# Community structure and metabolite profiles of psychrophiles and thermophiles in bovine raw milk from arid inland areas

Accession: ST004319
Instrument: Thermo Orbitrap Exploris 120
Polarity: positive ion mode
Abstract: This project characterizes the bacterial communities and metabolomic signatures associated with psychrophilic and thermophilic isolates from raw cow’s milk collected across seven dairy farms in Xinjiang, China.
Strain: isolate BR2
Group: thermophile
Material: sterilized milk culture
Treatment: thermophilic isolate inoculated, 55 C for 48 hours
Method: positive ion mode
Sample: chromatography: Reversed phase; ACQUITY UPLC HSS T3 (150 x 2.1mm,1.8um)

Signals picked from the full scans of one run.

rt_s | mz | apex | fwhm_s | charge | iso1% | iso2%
341 | 752.5081 | 1.4e5 | 2 | 1 | 49 | -
341 | 847.3002 | 8.0e4 | 6 | - | - | -
341 | 306.2804 | 6.7e4 | 3 | - | - | -
341 | 435.8064 | 6.4e4 | 8 | - | - | -
341 | 195.1385 | 5.0e4 | 5 | - | - | -
342 | 319.3306 | 1.7e5 | 3 | - | - | -
342 | 207.1381 | 8.1e4 | 5 | - | - | -
342 | 433.4011 | 7.9e4 | 2 | - | - | -
342 | 123.0920 | 7.4e4 | 5 | - | - | -
342 | 119.5281 | 7.4e4 | 4 | - | - | -
342 | 253.1806 | 7.2e4 | 8 | - | - | -
342 | 140.9961 | 6.5e4 | 14 | - | - | -
342 | 319.2269 | 5.9e4 | 3 | - | - | -
342 | 341.1973 | 5.2e4 | 2 | - | - | -
342 | 184.9861 | 3.8e5 | 53 | - | - | -
342 | 300.3267 | 2.0e5 | 3 | - | - | -
342 | 434.3208 | 2.0e5 | 3 | - | - | -
342 | 522.3567 | 1.8e5 | 14 | - | - | -
342 | 112.5199 | 1.1e5 | 3 | - | - | -
342 | 978.7696 | 9.9e4 | 2 | 1 | 67 | -
342 | 257.1907 | 8.3e4 | 2 | - | - | -
342 | 639.6225 | 8.1e4 | 1 | - | - | -
342 | 365.1736 | 7.5e4 | 4 | - | - | -
342 | 177.1279 | 7.2e4 | 6 | - | - | -
342 | 343.3331 | 7.1e4 | 3 | - | - | -
342 | 573.9085 | 5.6e4 | 8 | - | - | -
343 | 456.8347 | 6.3e4 | 3 | - | - | -
343 | 255.1600 | 5.7e4 | 3 | - | - | -
343 | 295.2276 | 5.1e5 | 5 | 1 | 20 | -
343 | 382.3301 | 2.9e5 | 2 | 1 | 31 | -
343 | 412.3070 | 2.8e5 | 3 | 2 | 49 | -
343 | 242.2850 | 1.6e5 | 6 | - | - | -
343 | 847.5003 | 1.6e5 | 2 | - | - | -
343 | 434.8219 | 1.3e5 | 2 | - | - | -
343 | 767.6156 | 8.6e4 | 3 | - | - | -
343 | 123.9647 | 5.6e4 | 11 | - | - | -
343 | 746.5691 | 4.6e4 | 6 | - | - | -
343 | 118.0865 | 4.9e5 | 7 | - | - | -
343 | 384.3119 | 2.8e5 | 4 | 2 | 67 | -
343 | 759.5701 | 1.2e5 | 4 | - | - | -
343 | 352.0438 | 6.3e4 | 2 | - | - | -
343 | 299.2017 | 6.3e4 | 1 | - | - | -
343 | 331.2647 | 5.9e4 | 2 | - | - | -
343 | 335.2204 | 1.9e5 | 6 | - | - | -
343 | 350.0466 | 1.3e5 | 2 | - | - | -
343 | 186.9869 | 5.8e4 | 2 | - | - | -
344 | 286.3113 | 3.1e5 | 3 | 1 | 22 | -
344 | 140.9861 | 9.8e4 | 19 | - | - | -
344 | 330.3378 | 8.1e4 | 4 | - | - | -
344 | 166.9893 | 6.0e4 | 13 | - | - | -
344 | 394.1357 | 5.2e4 | 10 | - | - | -
344 | 223.0971 | 5.2e4 | 6 | - | - | -
344 | 177.0551 | 1.2e5 | 3 | - | - | -
344 | 666.9928 | 4.8e4 | 4 | - | - | -
344 | 492.2946 | 4.8e5 | 2 | 1 | 37 | -
345 | 317.1368 | 1.5e5 | 3 | - | - | -
345 | 114.0168 | 5.6e4 | 3 | - | - | -
345 | 275.1861 | 4.7e4 | 2 | - | - | -
345 | 344.3170 | 1.7e5 | 5 | 1 | 24 | -
345 | 287.0867 | 4.9e4 | 2 | - | - | -
345 | 311.1862 | 1.7e5 | 3 | 1 | 19 | -
345 | 302.3063 | 1.1e5 | 4 | - | - | -
345 | 100.5130 | 7.4e4 | 17 | - | - | -
345 | 252.9978 | 7.3e4 | 3 | - | - | -
345 | 113.0600 | 5.9e4 | 2 | - | - | -
346 | 331.0031 | 2.0e5 | 3 | - | - | -
346 | 251.0009 | 1.2e5 | 3 | - | - | -
346 | 518.4055 | 1.1e5 | 7 | - | - | -
346 | 447.1987 | 2.5e5 | 3 | 1 | 23 | -
346 | 495.3014 | 6.9e4 | 8 | - | - | -
346 | 452.1541 | 3.5e5 | 3 | 1 | 23 | -
346 | 475.2300 | 1.8e5 | 3 | 1 | 21 | -
346 | 256.3007 | 1.1e5 | 3 | - | - | -
346 | 331.1896 | 5.9e4 | 5 | - | - | -
346 | 423.2369 | 5.4e4 | 4 | - | - | -
346 | 406.3303 | 2.3e5 | 28 | 1 | 25 | -
346 | 330.3013 | 2.0e5 | 4 | - | - | -
346 | 517.9039 | 1.5e5 | 8 | 1 | 26 | -
346 | 219.1386 | 1.5e5 | 3 | - | - | -
346 | 473.3193 | 1.1e5 | 45 | - | - | -
346 | 398.3090 | 6.3e4 | 2 | - | - | -
346 | 181.0864 | 6.0e4 | 4 | - | - | -
346 | 532.3577 | 5.6e4 | 3 | - | - | -
346 | 371.3292 | 5.2e4 | 2 | - | - | -
346 | 238.1571 | 5.0e4 | 2 | - | - | -
347 | 330.5014 | 5.4e4 | 6 | - | - | -
347 | 251.1819 | 4.8e4 | 6 | - | - | -
347 | 338.2678 | 1.9e5 | 2 | 1 | 21 | -
347 | 316.2857 | 1.6e5 | 3 | - | - | -
347 | 167.1071 | 1.0e5 | 3 | - | - | -
347 | 296.2954 | 9.9e4 | 2 | - | - | -
347 | 298.2749 | 8.7e4 | 3 | - | - | -
347 | 418.3907 | 1.1e5 | 3 | - | - | -
347 | 134.9729 | 5.5e4 | 12 | - | - | -
347 | 855.5014 | 4.7e4 | 6 | - | - | -
348 | 361.2363 | 5.4e4 | 6 | - | - | -
348 | 466.2303 | 4.6e4 | 2 | - | - | -
348 | 286.3113 | 4.3e5 | 3 | 1 | 19 | -
348 | 751.5130 | 1.7e5 | 2 | 1 | 43 | -
348 | 419.3029 | 4.6e5 | 2 | 1 | 28 | -
